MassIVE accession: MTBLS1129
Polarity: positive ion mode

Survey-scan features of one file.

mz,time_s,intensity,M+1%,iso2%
994.928,244,4.1e4,-,-
992.606,244,4.0e4,180,-
600.367,244,3.5e4,-,-
600.767,244,3.4e4,-,-
605.762,244,3.4e4,-,-
994.263,244,3.4e4,63,-
507.142,244,2.6e4,-,-
606.146,244,2.4e4,-,-
998.232,244,2.3e4,-,-
506.970,244,2.2e4,-,-
601.343,244,2.0e4,47,-
592.962,244,2.0e4,-,-
996.239,244,2.0e4,99,-
744.955,244,1.9e4,-,-
606.347,244,1.9e4,-,-
752.684,244,1.9e4,71,-
599.995,244,1.8e4,-,-
507.312,244,1.8e4,-,-
506.148,244,1.8e4,-,-
607.945,244,1.8e4,-,-
752.932,244,1.7e4,-,-
614.547,244,1.7e4,-,-
506.312,244,1.7e4,-,-
752.200,244,1.5e4,-,-
605.546,244,1.4e4,-,-
618.552,244,1.2e4,-,-
755.434,244,9.9e3,-,-
609.374,244,5.0e4,52,-
762.700,244,4.9e4,-,-
760.727,244,4.4e4,-,-
761.965,244,4.1e4,-,-
614.171,244,4.0e4,-,-
608.587,244,3.8e4,-,-
762.455,244,3.5e4,96,-
609.574,244,3.5e4,-,-
513.652,244,3.4e4,-,-
765.183,244,3.1e4,57,-
514.480,244,3.0e4,-,-
608.175,244,2.9e4,-,-
613.376,244,2.8e4,-,-
514.311,244,2.5e4,53,-
765.439,244,2.5e4,-,-
754.180,244,2.4e4,85,-
763.941,244,2.3e4,78,-
617.753,244,2.1e4,-,-
753.929,244,2.0e4,123,-
510.646,244,2.0e4,-,-
507.972,244,1.9e4,-,-
615.151,244,1.9e4,-,-
503.312,244,1.8e4,-,-
616.751,244,1.8e4,-,-
503.481,244,1.7e4,-,-
763.687,244,1.4e4,128,-
614.350,244,1.3e4,-,-
618.749,244,1.2e4,-,-
606.745,244,1.1e4,-,-
609.942,244,1.0e4,-,-
602.544,244,9.7e3,-,-
231.907,244,7.6e3,-,-
608.378,244,5.6e4,-,-
617.386,244,3.5e4,-,-
773.461,244,3.4e4,102,-
776.192,244,3.3e4,62,-
617.973,244,3.1e4,-,-
623.354,244,2.9e4,57,47
513.483,244,2.8e4,90,-
598.162,244,2.7e4,-,-
622.182,244,2.6e4,-,-
760.992,244,2.1e4,-,-
623.753,244,2.0e4,-,-
510.817,244,2.0e4,-,-
626.556,244,1.8e4,-,-
618.953,244,1.7e4,-,-
763.207,244,1.7e4,-,-
514.142,244,1.5e4,-,-
615.552,244,1.3e4,-,-
615.349,244,1.2e4,-,-
521.818,245,4.9e4,52,-
773.711,245,4.7e4,-,-
528.988,245,4.6e4,95,-
520.997,245,4.6e4,-,-
622.976,245,4.5e4,-,-
618.175,245,4.3e4,-,-
521.651,245,4.3e4,73,-
772.971,245,4.3e4,-,-
623.571,245,4.0e4,-,-
518.152,245,3.5e4,-,-
621.186,245,3.5e4,-,-
520.825,245,3.4e4,114,-
522.647,245,3.4e4,-,-
787.453,245,3.1e4,-,-
618.379,245,3.1e4,-,-
776.446,245,3.0e4,-,-
630.989,245,2.9e4,-,-
526.146,245,2.3e4,77,-
517.985,245,2.3e4,-,-
515.138,245,2.3e4,-,-
520.165,245,2.2e4,59,-
625.553,245,2.0e4,-,-
774.946,245,2.0e4,-,-
519.146,245,2.0e4,-,-
520.005,245,2.0e4,65,-
607.174,245,2.0e4,-,-
775.939,245,2.0e4,-,-
518.978,245,1.8e4,-,-
774.696,245,1.6e4,-,-
623.155,245,1.4e4,-,-
768.194,245,1.1e4,-,-
528.163,245,5.8e4,91,-
781.988,245,5.7e4,136,-
625.992,245,5.3e4,-,-
784.718,245,5.1e4,-,-
626.984,245,4.2e4,65,-
617.181,245,4.0e4,-,-
527.506,245,3.4e4,65,-
529.984,245,3.4e4,-,-
626.780,245,3.1e4,-,-
787.200,245,3.1e4,67,-
627.183,245,3.0e4,-,-
525.323,245,2.9e4,110,-
527.673,245,2.8e4,80,-
615.775,245,2.6e4,-,-
529.818,245,2.5e4,124,-
632.561,245,2.5e4,-,-
634.362,245,2.4e4,-,-
524.664,245,2.4e4,-,-
526.321,245,2.4e4,-,-
785.952,245,2.2e4,-,-
626.388,245,2.2e4,-,-
635.361,245,2.0e4,-,-
644.170,245,1.9e4,-,-
634.161,245,1.9e4,-,-
616.173,245,1.6e4,-,-
531.152,245,1.5e4,-,-
785.702,245,1.5e4,95,-
525.005,245,1.5e4,-,-
538.661,245,1.4e4,-,-
634.794,245,5.6e4,-,-
535.011,245,5.2e4,-,-
536.327,245,5.1e4,137,-
532.828,245,4.9e4,54,-
640.590,245,4.5e4,-,-
795.726,245,4.5e4,-,-
536.009,245,4.3e4,-,-
532.658,245,4.2e4,64,-
537.323,245,4.0e4,60,-
525.493,245,3.9e4,-,-
537.154,245,3.7e4,64,-
798.459,245,3.2e4,-,-
534.671,245,3.1e4,85,-
798.201,245,3.0e4,70,-
624.580,245,2.9e4,-,-
795.477,245,2.9e4,115,-
639.793,245,2.9e4,-,-
629.995,245,2.8e4,-,-
536.828,245,2.8e4,-,-
628.183,245,2.5e4,-,-
643.164,245,2.4e4,-,-
641.367,245,2.2e4,-,-
641.567,245,1.7e4,-,-
636.362,245,1.6e4,-,-
527.335,245,1.6e4,-,-
633.160,245,1.4e4,-,-
540.164,246,5.7e4,-,-
540.009,246,4.5e4,-,-
648.601,246,4.4e4,-,-
542.015,246,4.3e4,92,-
539.511,246,3.9e4,-,-
534.841,246,3.8e4,70,-
651.973,246,3.5e4,67,-
638.800,246,3.4e4,-,-
544.489,246,3.3e4,99,-
640.968,246,3.2e4,43,65
532.007,246,3.2e4,-,-
644.389,246,2.7e4,-,-
806.481,246,2.5e4,150,-
651.773,246,2.2e4,-,-
807.966,246,2.1e4,-,-
650.375,246,2.0e4,-,-
540.656,246,2.0e4,-,-
533.824,246,2.0e4,-,-
796.962,246,1.9e4,-,-
796.710,246,1.7e4,98,-
799.984,246,1.5e4,-,-
816.245,246,5.4e4,154,-
542.179,246,5.4e4,74,-
804.003,246,5.2e4,152,-
643.806,246,5.1e4,-,-
643.599,246,5.0e4,-,-
806.733,246,4.9e4,-,-
644.594,246,4.6e4,-,-
653.397,246,4.0e4,63,-
548.163,246,3.9e4,66,-
817.484,246,3.5e4,100,-
660.979,246,3.2e4,-,-
550.840,246,3.1e4,-,-
547.164,246,3.1e4,-,-
809.212,246,3.1e4,64,-
533.656,246,2.9e4,-,-
644.792,246,2.9e4,-,-
649.770,246,2.7e4,-,-
652.170,246,2.6e4,-,-
636.788,246,2.6e4,-,-
660.580,246,2.5e4,-,-
644.024,246,2.4e4,-,-
545.658,246,2.4e4,-,-
811.496,246,2.0e4,-,-
645.365,246,1.9e4,-,-
539.830,246,1.9e4,-,-
555.314,246,1.8e4,-,-
535.330,246,1.8e4,-,-
551.502,246,5.4e4,85,-
546.678,246,5.1e4,63,-
815.007,246,5.0e4,-,-
658.196,246,5.0e4,-,-
652.607,246,4.3e4,-,-
551.666,246,4.1e4,133,-
817.731,246,4.0e4,-,-
816.998,246,3.8e4,-,-
658.578,246,3.6e4,-,-
546.516,246,3.5e4,91,-
549.350,246,3.5e4,89,-
642.189,246,3.3e4,-,-
660.779,246,3.3e4,68,-
553.168,246,3.1e4,69,-
647.602,246,3.1e4,-,-
658.977,246,2.9e4,-,-
546.842,246,2.8e4,-,-
820.218,246,2.6e4,94,-
666.208,246,2.4e4,-,-
661.980,246,2.3e4,-,-
658.378,246,2.0e4,-,-
554.021,247,5.8e4,-,-
558.172,247,5.7e4,-,-
554.678,247,5.6e4,118,-
561.523,247,5.5e4,-,-
559.334,247,5.4e4,71,-
827.256,247,5.3e4,115,-
556.686,247,5.1e4,83,-
826.011,247,5.1e4,140,-
555.672,247,5.1e4,-,-
837.015,247,3.9e4,-,-
828.747,247,3.2e4,-,-
665.216,247,3.1e4,-,-
650.992,247,3.1e4,-,-
669.582,247,3.0e4,-,-
667.783,247,3.0e4,-,-
667.382,247,3.0e4,64,82
669.784,247,2.9e4,-,-
568.174,247,2.8e4,-,-
828.494,247,2.7e4,117,-
831.480,247,2.6e4,-,-
654.599,247,2.6e4,-,-
670.410,247,2.3e4,-,-
675.014,247,2.2e4,-,-
679.412,247,2.0e4,-,-
562.818,247,2.0e4,78,-
556.318,247,1.9e4,-,-
568.687,247,5.5e4,-,-
838.261,247,4.7e4,155,-
675.810,247,4.6e4,-,-
670.015,247,4.3e4,-,-
563.173,247,3.9e4,-,-
562.523,247,3.8e4,-,-
839.747,247,3.6e4,-,-
678.385,247,2.9e4,-,-
567.323,247,2.6e4,-,-
677.388,247,2.6e4,-,-
842.233,247,2.3e4,78,-
842.481,247,2.2e4,-,-
562.008,247,5.7e4,-,-
573.516,247,5.5e4,60,-
568.528,247,5.1e4,89,-
569.348,247,5.0e4,135,-
849.267,247,4.8e4,125,-
570.344,247,4.5e4,-,-
564.688,247,4.5e4,-,-
569.029,247,4.4e4,53,-
848.024,247,4.0e4,-,-
570.176,247,3.7e4,-,-
850.017,247,3.5e4,-,-
569.173,247,3.5e4,-,-
676.388,247,3.3e4,-,-
687.389,247,3.0e4,-,-
674.041,247,3.0e4,-,-
687.191,247,2.7e4,-,-
577.328,247,2.6e4,-,-
583.833,247,2.4e4,-,-
678.587,247,2.4e4,-,-
853.496,247,2.2e4,-,-
574.823,247,2.0e4,-,-
577.681,248,5.7e4,-,-
691.434,248,5.4e4,-,-
682.629,248,5.4e4,-,-
690.835,248,5.4e4,-,-
571.360,248,4.5e4,66,-
860.269,248,4.2e4,150,-
859.030,248,3.4e4,-,-
685.196,248,3.4e4,-,-
701.429,248,2.9e4,-,-
861.760,248,2.9e4,-,-
571.174,248,2.8e4,-,-
862.016,248,2.8e4,-,-
696.196,248,2.6e4,-,-
695.996,248,2.5e4,-,-
855.515,248,2.1e4,-,-
503.305,248,2.0e4,-,-
563.667,248,2.0e4,-,-
133.086,248,1.9e4,-,-
309.191,248,1.7e4,-,-
686.392,248,1.7e4,-,-
870.290,248,5.8e4,63,-
583.540,248,5.7e4,-,-
576.193,248,5.5e4,-,-
870.538,248,5.5e4,-,-
576.853,248,5.3e4,-,-
584.360,248,4.8e4,-,-
585.185,248,4.5e4,58,-
584.539,248,4.2e4,94,-
582.179,248,3.6e4,81,-
696.432,248,3.4e4,-,-
590.190,248,3.3e4,-,-
687.624,248,3.2e4,-,-
697.423,248,2.5e4,-,-
581.831,248,2.2e4,-,-
578.036,248,2.2e4,-,-
693.798,248,2.0e4,-,-
702.406,248,1.9e4,-,-
199.126,248,1.7e4,-,-
881.295,248,5.7e4,68,-
587.540,248,5.7e4,-,-
710.037,248,5.5e4,-,-
881.543,248,5.3e4,-,-
871.527,248,5.2e4,47,-
709.046,248,4.9e4,-,-
586.692,248,4.6e4,-,-
594.866,248,4.2e4,-,-
591.190,248,3.9e4,-,-
581.349,248,3.8e4,108,-
702.224,248,3.8e4,-,-
583.191,248,3.6e4,-,-
592.190,248,3.5e4,-,-
709.264,248,2.8e4,-,-
872.766,248,2.8e4,-,-
598.343,248,2.8e4,-,-
221.138,248,2.7e4,-,-
705.004,248,2.7e4,-,-
702.606,248,2.4e4,-,-
711.409,248,2.4e4,-,-
177.113,248,2.4e4,-,-
596.342,248,2.2e4,94,-
582.536,248,2.2e4,-,-
767.463,248,2.0e4,-,-
635.390,248,2.0e4,-,-
883.522,248,1.7e4,-,-
591.359,248,5.8e4,120,-
598.865,248,5.5e4,-,-
598.047,248,5.5e4,-,-
892.552,248,4.9e4,-,-
882.535,248,4.8e4,64,-
591.043,248,4.7e4,-,-
708.437,248,4.6e4,-,-
593.372,248,4.0e4,-,-
590.544,248,3.8e4,-,-
711.031,248,3.5e4,-,-
882.284,248,3.2e4,151,-
893.292,248,3.1e4,147,-
719.834,248,3.0e4,-,-
592.360,248,3.0e4,142,-
597.690,248,2.8e4,-,-
881.044,248,2.8e4,-,-
714.240,248,2.7e4,-,-
713.610,248,2.7e4,-,-
265.163,248,2.6e4,-,-
892.055,248,2.6e4,-,-
604.847,248,2.5e4,-,-
599.344,248,2.5e4,-,-
713.807,248,2.5e4,-,-
883.770,248,2.5e4,-,-
723.438,248,2.4e4,-,-
722.614,248,2.4e4,-,-
718.242,249,5.8e4,-,-
598.693,249,5.7e4,90,-
599.695,249,5.4e4,-,-
605.209,249,5.4e4,-,-
603.530,249,5.3e4,-,-
892.300,249,5.3e4,-,-
893.539,249,4.9e4,55,-
727.647,249,4.9e4,-,-
717.849,249,4.6e4,-,-
603.047,249,4.5e4,-,-
606.549,249,4.4e4,-,-
607.195,249,3.9e4,-,-
903.557,249,3.8e4,-,-
717.244,249,3.4e4,-,-
719.234,249,3.3e4,-,-
600.045,249,2.9e4,-,-
606.691,249,2.9e4,-,-
620.354,249,2.9e4,-,-
606.846,249,2.6e4,84,-
